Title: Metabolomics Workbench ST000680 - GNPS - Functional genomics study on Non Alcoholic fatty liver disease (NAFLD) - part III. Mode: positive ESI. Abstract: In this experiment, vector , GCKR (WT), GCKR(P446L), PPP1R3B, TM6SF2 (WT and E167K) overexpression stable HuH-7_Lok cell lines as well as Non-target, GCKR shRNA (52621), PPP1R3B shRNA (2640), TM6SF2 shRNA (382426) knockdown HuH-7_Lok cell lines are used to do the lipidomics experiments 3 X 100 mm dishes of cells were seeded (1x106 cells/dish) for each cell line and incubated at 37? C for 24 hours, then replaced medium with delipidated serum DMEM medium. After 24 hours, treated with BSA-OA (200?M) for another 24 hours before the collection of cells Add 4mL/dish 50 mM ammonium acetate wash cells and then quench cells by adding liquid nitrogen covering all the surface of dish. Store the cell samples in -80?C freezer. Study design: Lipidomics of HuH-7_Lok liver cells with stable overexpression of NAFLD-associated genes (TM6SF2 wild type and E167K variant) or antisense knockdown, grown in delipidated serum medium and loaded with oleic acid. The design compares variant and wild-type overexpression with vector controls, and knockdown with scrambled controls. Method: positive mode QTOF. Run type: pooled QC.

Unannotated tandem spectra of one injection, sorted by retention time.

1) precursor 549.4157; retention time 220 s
Weak, ≤ 5 %:
89.060 177.112 199.123 204.982 221.136 251.197 265.160 280.233 309.195 317.106 341.338 377.120 377.801 385.363 397.244 406.245 414.752 496.880 532.158 532.284 532.376 541.395 547.338
Medium, 5–20 %:
133.086 489.249
Strong, > 20 %:
540.903 549.414

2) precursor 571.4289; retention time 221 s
Weak, ≤ 5 %:
59.064 89.061 133.082 177.113 221.133 273.179 293.214 299.284 301.141 309.184 397.261 428.271 436.768 443.294 490.457 490.477 500.452 518.451 518.470 536.409 536.463 554.401 554.426 554.458 554.468 554.510 563.417
Medium, 5–20 %:
413.263 562.911
Strong, > 20 %:
571.428

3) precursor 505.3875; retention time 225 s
Weak, ≤ 5 %:
89.061 133.085 470.362 488.351 497.370 503.310
Medium, 5–20 %:
59.062 221.135 362.223
Strong, > 20 %:
496.876 505.385

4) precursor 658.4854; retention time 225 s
Weak, ≤ 5 %:
133.070 268.147 317.142 367.212 437.238 459.249 555.275 567.358 598.422 598.443 617.182 641.351 641.401 656.232
Medium, 5–20 %:
177.094
Strong, > 20 %:
658.490

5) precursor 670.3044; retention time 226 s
Weak, ≤ 5 %:
541.185
Medium, 5–20 %:
541.160 653.365 670.298
Strong, > 20 %:
597.215 653.281

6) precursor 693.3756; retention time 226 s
Weak, ≤ 5 %:
59.061 59.068 301.142 302.141 303.145 633.281
Medium, 5–20 %:
413.270 414.266 415.273
Strong, > 20 %:
693.380

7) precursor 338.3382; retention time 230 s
Weak, ≤ 5 %:
69.076 149.021
Medium, 5–20 %:
60.065 60.085 256.261 321.313
Strong, > 20 %:
59.063 338.339

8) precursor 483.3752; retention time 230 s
Weak, ≤ 5 %:
177.115 221.141 442.305 459.287 465.425 466.345 476.302
Medium, 5–20 %:
89.063 133.085 340.223 448.380
Strong, > 20 %:
474.861 483.377

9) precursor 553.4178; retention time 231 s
Weak, ≤ 5 %:
59.067 499.444 535.443
Medium, 5–20 %:
59.061 493.352 517.468
Strong, > 20 %:
553.418

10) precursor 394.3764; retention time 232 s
Weak, ≤ 5 %:
114.137
Medium, 5–20 %:
57.072 71.086 97.067 116.143 152.037 168.033 170.038 195.118 281.152 282.178 377.338
Strong, > 20 %:
59.064 149.023 150.027 151.029 152.029 169.041 282.168

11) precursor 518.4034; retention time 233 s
Weak, ≤ 5 %:
171.101 458.286
Medium, 5–20 %:
381.303 501.388
Strong, > 20 %:
313.269 483.364

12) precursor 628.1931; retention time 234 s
Medium, 5–20 %:
207.032 266.998 281.050 297.082 341.018 429.084 593.158 611.167
Strong, > 20 %:
223.063 355.070 371.101 445.119 628.193

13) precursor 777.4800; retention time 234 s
Weak, ≤ 5 %:
564.327 630.313 717.276
Medium, 5–20 %:
179.106 184.079 217.156 306.100 468.223 592.254 686.396 704.385 742.444 759.489
Strong, > 20 %:
219.171 524.271 592.282 648.325 704.403

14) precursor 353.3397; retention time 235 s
Weak, ≤ 5 %:
147.114 154.933 317.316
Medium, 5–20 %:
75.098 88.115 109.104 270.112 319.289 335.290 336.342
Strong, > 20 %:
74.098 353.343

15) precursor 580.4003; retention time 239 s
Weak, ≤ 5 %:
413.268
Medium, 5–20 %:
119.086 184.072
Strong, > 20 %:
301.141 302.145 562.489 563.372

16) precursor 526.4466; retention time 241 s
Weak, ≤ 5 %:
102.126 135.057 341.005 413.268 415.042 431.082 449.401 466.322 477.402 490.447 491.380 491.411 491.453 508.396 508.462 509.186 509.340 509.422 509.445
Medium, 5–20 %:
326.970 413.257 473.432 491.436 509.395 509.462
Strong, > 20 %:
88.113 526.446

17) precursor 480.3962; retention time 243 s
Weak, ≤ 5 %:
90.094 90.120 281.052 414.286 445.329 462.244 462.417 463.395
Medium, 5–20 %:
167.993 445.373
Strong, > 20 %:
88.112 89.117 480.393

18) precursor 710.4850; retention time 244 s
Weak, ≤ 5 %:
59.064 135.065 197.084 303.286 320.232 320.270 432.242 599.018 615.086 666.401 693.392
Medium, 5–20 %:
413.261 537.021 625.405 666.434
Strong, > 20 %:
710.491

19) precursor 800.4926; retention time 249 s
Medium, 5–20 %:
149.021 184.074 391.283 393.291 409.323
Strong, > 20 %:
392.285 782.570 800.500

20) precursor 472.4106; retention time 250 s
Medium, 5–20 %:
59.062 88.109 227.202 377.337 391.305 391.329 391.394 405.394 414.253 414.285 423.352 423.388 437.359 437.395 437.405 455.337 455.366 455.410
Strong, > 20 %:
102.130 405.347 409.397 413.263

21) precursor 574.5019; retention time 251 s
Medium, 5–20 %:
279.231 419.430 465.430 521.446
Strong, > 20 %:
149.024 205.086 279.159 437.433 539.463 557.467

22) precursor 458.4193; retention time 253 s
Weak, ≤ 5 %:
133.087 349.321 423.378 441.350
Medium, 5–20 %:
315.181 391.356 398.284 405.365 409.333 409.373 423.311 423.400 441.320
Strong, > 20 %:
88.113 441.388 458.415

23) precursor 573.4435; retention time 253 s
Weak, ≤ 5 %:
295.223 413.261 426.345 492.469 513.285 513.336 556.457
Medium, 5–20 %:
59.063
Strong, > 20 %:
573.452

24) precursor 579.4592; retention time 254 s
Weak, ≤ 5 %:
543.477 544.479
Medium, 5–20 %:
561.496 562.496
Strong, > 20 %:
301.141 579.457

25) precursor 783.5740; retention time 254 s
Strong, > 20 %:
393.296 413.265 783.567

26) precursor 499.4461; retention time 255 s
Weak, ≤ 5 %:
60.089 373.958 444.977 450.358 464.450
Medium, 5–20 %:
345.940 357.279 373.973 413.255 482.395
Strong, > 20 %:
59.064 446.409 464.417 499.450

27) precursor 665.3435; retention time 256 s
Weak, ≤ 5 %:
59.064 88.109 235.149 249.126 369.225 395.175 413.183 413.203 427.166 429.182 441.198 545.275 569.248 602.428 603.400 605.152 605.423
Medium, 5–20 %:
119.086 133.065 279.118 411.169 429.191 531.278 545.251
Strong, > 20 %:
237.164 665.345

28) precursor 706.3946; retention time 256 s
Weak, ≤ 5 %:
59.062 184.074 413.265 525.875 671.437 689.503 704.132
Medium, 5–20 %:
88.114
Strong, > 20 %:
706.397

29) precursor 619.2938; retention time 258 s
Weak, ≤ 5 %:
59.067 117.009 305.092 361.153 473.274 477.161 507.180 533.212 559.060 563.235 588.165 602.369
Medium, 5–20 %:
589.280
Strong, > 20 %:
619.294

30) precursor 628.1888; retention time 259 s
Weak, ≤ 5 %:
302.150 329.285
Medium, 5–20 %:
119.087 133.056 207.030 223.062 266.986 266.998 281.050 297.084 341.025 350.349 355.212 415.239 429.100 445.107 445.131 453.372 569.354 593.157
Strong, > 20 %:
177.091 355.066 371.098 611.423
